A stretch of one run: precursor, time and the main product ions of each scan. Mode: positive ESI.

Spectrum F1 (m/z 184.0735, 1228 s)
<mzs>184.0740 125.0004 98.9844 86.0973 60.0819</mzs>
<intensities>999 112 5 212 57</intensities>

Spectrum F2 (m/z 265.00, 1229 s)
<mzs>256.0041 241.9883 223.9776 196.9669</mzs>
<intensities>301 999 443 26</intensities>

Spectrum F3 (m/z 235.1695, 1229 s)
<mzs>235.1699 179.1068 144.9935 128.9541 52.9464</mzs>
<intensities>999 88 125 148 19</intensities>

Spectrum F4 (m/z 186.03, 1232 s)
<mzs>181.0294 174.9176 163.0187 131.0036 130.9391 105.0489 95.0240 88.0225 87.1007 83.0865</mzs>
<intensities>999 32 855 26 55 44 26 965 27 145</intensities>

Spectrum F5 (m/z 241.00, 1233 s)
<mzs>233.1758 232.0046 223.9779 213.9931 175.9863 97.0112 51.0592</mzs>
<intensities>46 517 494 999 47 50 34</intensities>

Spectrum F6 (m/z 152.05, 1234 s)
<mzs>152.0478 89.0604 59.0741 58.0662</mzs>
<intensities>999 13 198 145</intensities>

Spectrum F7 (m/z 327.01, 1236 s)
<mzs>312.2392 251.0011 174.9927 98.9849 88.0763</mzs>
<intensities>26 196 545 999 28</intensities>

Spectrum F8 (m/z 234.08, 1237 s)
<mzs>234.0774 179.1059 144.9934 128.9542 125.0137 112.0740 88.0229 66.0246</mzs>
<intensities>999 69 970 358 56 114 74 43</intensities>

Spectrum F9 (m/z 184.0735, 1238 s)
<mzs>184.0740 138.1035 125.0004 86.0973 60.0818</mzs>
<intensities>999 6 135 231 37</intensities>

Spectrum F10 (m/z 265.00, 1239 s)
<mzs>256.0039 241.9882 223.9774 214.9781</mzs>
<intensities>322 999 435 25</intensities>

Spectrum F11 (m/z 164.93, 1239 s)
<mzs>164.9312 160.0461 142.0354 137.0967 137.0302 124.1186 124.0250 119.0196 102.0556 74.0609 68.9934 66.9422 62.9828 56.0507</mzs>
<intensities>999 184 916 37 62 37 49 245 338 37 36 28 153 75</intensities>

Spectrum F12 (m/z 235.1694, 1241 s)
<mzs>235.1699 179.1074 144.9936 128.9539</mzs>
<intensities>999 120 83 163</intensities>

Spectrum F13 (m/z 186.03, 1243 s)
<mzs>181.0293 163.0186 130.9396 128.9542 117.0445 88.0224 87.1002 83.0865</mzs>
<intensities>906 911 58 33 28 999 28 142</intensities>

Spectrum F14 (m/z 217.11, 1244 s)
<mzs>217.1069 199.0980 173.0816 155.0708 138.8967 129.0550 111.0447 105.0459 101.0599</mzs>
<intensities>999 53 511 383 42 57 273 34 39</intensities>

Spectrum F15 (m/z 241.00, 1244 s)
<mzs>232.0044 223.9778 213.9933 212.8844 73.9361 70.9140 57.9382</mzs>
<intensities>681 405 999 55 38 45 39</intensities>

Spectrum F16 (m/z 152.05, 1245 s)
<mzs>152.0477 148.1918 59.0741 58.0662</mzs>
<intensities>999 9 177 112</intensities>

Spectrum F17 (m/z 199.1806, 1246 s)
<mzs>199.1815 175.9860 111.1178 100.0765 83.0865 75.1008 74.0974 69.0710</mzs>
<intensities>820 69 170 296 20 21 999 111</intensities>

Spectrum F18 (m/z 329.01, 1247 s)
<mzs>317.8829 252.9992 251.0003 176.9900 174.9926 153.8476 112.9009 98.9850</mzs>
<intensities>27 84 38 140 270 21 21 999</intensities>

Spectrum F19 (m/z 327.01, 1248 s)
<mzs>273.8659 251.0009 195.9567 174.9930 98.9850</mzs>
<intensities>26 147 22 515 999</intensities>

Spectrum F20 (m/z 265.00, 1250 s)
<mzs>256.0040 241.9883 223.9777 214.9780</mzs>
<intensities>298 999 418 24</intensities>

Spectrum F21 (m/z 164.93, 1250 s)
<mzs>164.9309 160.0465 142.0354 137.0601 137.0300 124.0251 121.0193 119.0196 107.9179 102.0557 78.0530 62.9828</mzs>
<intensities>999 175 703 28 52 40 32 317 35 239 29 142</intensities>

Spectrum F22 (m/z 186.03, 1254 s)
<mzs>181.0293 163.0186 134.0365 130.9397 124.9371 106.0716 101.9346 88.0225 83.0866</mzs>
<intensities>926 991 35 46 38 35 28 999 138</intensities>

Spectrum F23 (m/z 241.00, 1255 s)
<mzs>232.0043 223.9775 213.9934 184.0208 70.0506 60.0455 54.9706</mzs>
<intensities>598 518 999 53 39 40 35</intensities>

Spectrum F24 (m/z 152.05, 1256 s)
<mzs>152.0479 89.0607 74.8860 59.0741 58.0663</mzs>
<intensities>999 13 9 183 141</intensities>

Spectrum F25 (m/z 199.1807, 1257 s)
<mzs>199.1814 175.9863 157.9748 111.1176 100.0765 74.0974 69.0708</mzs>
<intensities>869 88 33 172 358 999 129</intensities>

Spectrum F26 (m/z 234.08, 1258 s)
<mzs>234.0773 179.1066 144.9934 130.0193 128.9540 112.0739 88.0224 62.9202 53.9375</mzs>
<intensities>999 55 702 43 268 103 62 45 49</intensities>

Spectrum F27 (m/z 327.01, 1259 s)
<mzs>312.7643 251.0008 174.9929 159.9522 98.9851</mzs>
<intensities>21 221 469 21 999</intensities>

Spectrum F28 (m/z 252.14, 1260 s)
<mzs>241.9883 223.9783 176.9911 174.9928 104.1078 98.9850 83.0257 69.0346 53.9407</mzs>
<intensities>570 222 45 48 539 999 28 49 25</intensities>

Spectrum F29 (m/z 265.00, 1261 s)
<mzs>256.0040 241.9884 223.9777</mzs>
<intensities>286 999 378</intensities>

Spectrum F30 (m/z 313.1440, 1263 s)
<mzs>149.0241 134.0093 91.0552 86.8861</mzs>
<intensities>597 44 999 43</intensities>

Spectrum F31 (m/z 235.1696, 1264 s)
<mzs>235.1702 191.1016 179.1081 149.9405 144.9936 128.9543 57.0711 50.9661</mzs>
<intensities>999 22 90 24 120 179 30 18</intensities>

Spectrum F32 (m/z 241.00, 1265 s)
<mzs>232.0043 223.9774 213.9934 212.0744 196.9676 69.0980</mzs>
<intensities>644 523 999 48 52 45</intensities>

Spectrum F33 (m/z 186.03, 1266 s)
<mzs>181.0294 163.8133 163.0188 139.9521 118.1080 88.0225 83.0866 55.0274</mzs>
<intensities>786 27 999 26 25 879 106 27</intensities>

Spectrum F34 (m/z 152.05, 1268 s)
<mzs>152.0478 89.0607 59.0741 58.0663</mzs>
<intensities>999 16 194 142</intensities>

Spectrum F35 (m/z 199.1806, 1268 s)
<mzs>199.1815 175.9863 157.9749 154.1344 116.9725 111.1176 100.0765 83.0865 74.0974 69.0710</mzs>
<intensities>758 71 21 26 20 134 274 33 999 102</intensities>

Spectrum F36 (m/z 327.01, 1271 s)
<mzs>251.0010 212.8945 174.9928 148.0868 98.9850</mzs>
<intensities>203 25 450 24 999</intensities>

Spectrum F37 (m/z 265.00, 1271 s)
<mzs>256.0038 241.9883 223.9776</mzs>
<intensities>311 999 455</intensities>

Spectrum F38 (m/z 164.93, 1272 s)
<mzs>164.9308 160.0460 142.0355 137.0598 137.0293 119.0196 102.0556 101.0091 98.0615 79.8755 62.9827</mzs>
<intensities>999 65 747 27 47 249 235 33 27 25 157</intensities>

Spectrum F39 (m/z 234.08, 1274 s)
<mzs>234.0775 215.9317 205.1225 154.8918 149.0594 144.9935 143.0359 128.9543 112.0742 88.0225 76.9390 57.0710 53.0364</mzs>
<intensities>999 50 57 42 56 804 45 299 65 66 37 41 41</intensities>

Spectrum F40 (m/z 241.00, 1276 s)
<mzs>232.0043 223.9775 213.9932 202.1281 152.1348 89.0262 85.0423</mzs>
<intensities>768 601 999 52 59 43 52</intensities>

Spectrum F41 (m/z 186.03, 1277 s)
<mzs>181.0292 163.0188 149.9407 142.0691 135.1269 130.9395 129.9689 105.0485 88.0225 83.0864</mzs>
<intensities>901 999 26 37 24 42 24 40 878 145</intensities>

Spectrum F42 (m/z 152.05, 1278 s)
<mzs>152.0477 89.0604 59.0741 58.0662 53.0444</mzs>
<intensities>999 11 163 135 8</intensities>

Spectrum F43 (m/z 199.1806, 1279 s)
<mzs>199.1814 175.9864 111.1176 100.0766 95.0613 74.0975 72.0454 69.0709</mzs>
<intensities>773 95 152 382 30 999 28 105</intensities>

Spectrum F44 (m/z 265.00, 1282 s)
<mzs>256.0039 241.9883 223.9775</mzs>
<intensities>307 999 432</intensities>

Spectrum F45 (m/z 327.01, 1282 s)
<mzs>251.0007 227.1163 174.9930 108.9442 98.9850</mzs>
<intensities>206 23 480 20 999</intensities>

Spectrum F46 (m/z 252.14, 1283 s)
<mzs>241.9885 223.9774 220.2237 174.9933 104.1078 98.9850 70.0997 59.0503 53.9421</mzs>
<intensities>687 301 40 63 555 999 30 51 28</intensities>

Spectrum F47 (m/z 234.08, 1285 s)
<mzs>234.0774 149.0597 148.1358 144.9936 128.9540 128.0803 112.0746 88.0229</mzs>
<intensities>999 48 47 760 418 49 68 59</intensities>

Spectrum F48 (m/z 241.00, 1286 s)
<mzs>232.0041 224.1207 223.9775 213.9931 212.8819 164.9993</mzs>
<intensities>671 51 552 999 48 65</intensities>

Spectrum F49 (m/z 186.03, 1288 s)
<mzs>181.0294 178.1724 168.0818 163.0187 132.9670 130.9392 128.9543 121.0312 105.0492 97.0517 92.0323 88.0225 83.0866 60.8876</mzs>
<intensities>994 32 30 999 34 44 49 29 36 28 25 974 153 30</intensities>

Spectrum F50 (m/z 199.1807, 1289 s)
<mzs>199.1814 175.9862 117.1031 111.1175 100.0765 75.1006 74.0975 72.0455 69.0708</mzs>
<intensities>797 155 30 122 403 28 999 23 91</intensities>

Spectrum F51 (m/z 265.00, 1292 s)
<mzs>256.0043 241.9884 237.9940 223.9777</mzs>
<intensities>317 999 22 419</intensities>

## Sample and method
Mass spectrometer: Q Exactive
Preparation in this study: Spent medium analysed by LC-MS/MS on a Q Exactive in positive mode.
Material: spent medium
Treatment: no bacteria (control)
Method: Q Exactive, positive mode, LC-MS/MS
Run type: medium control
Project: Avena isolates exudates uptake
Accession: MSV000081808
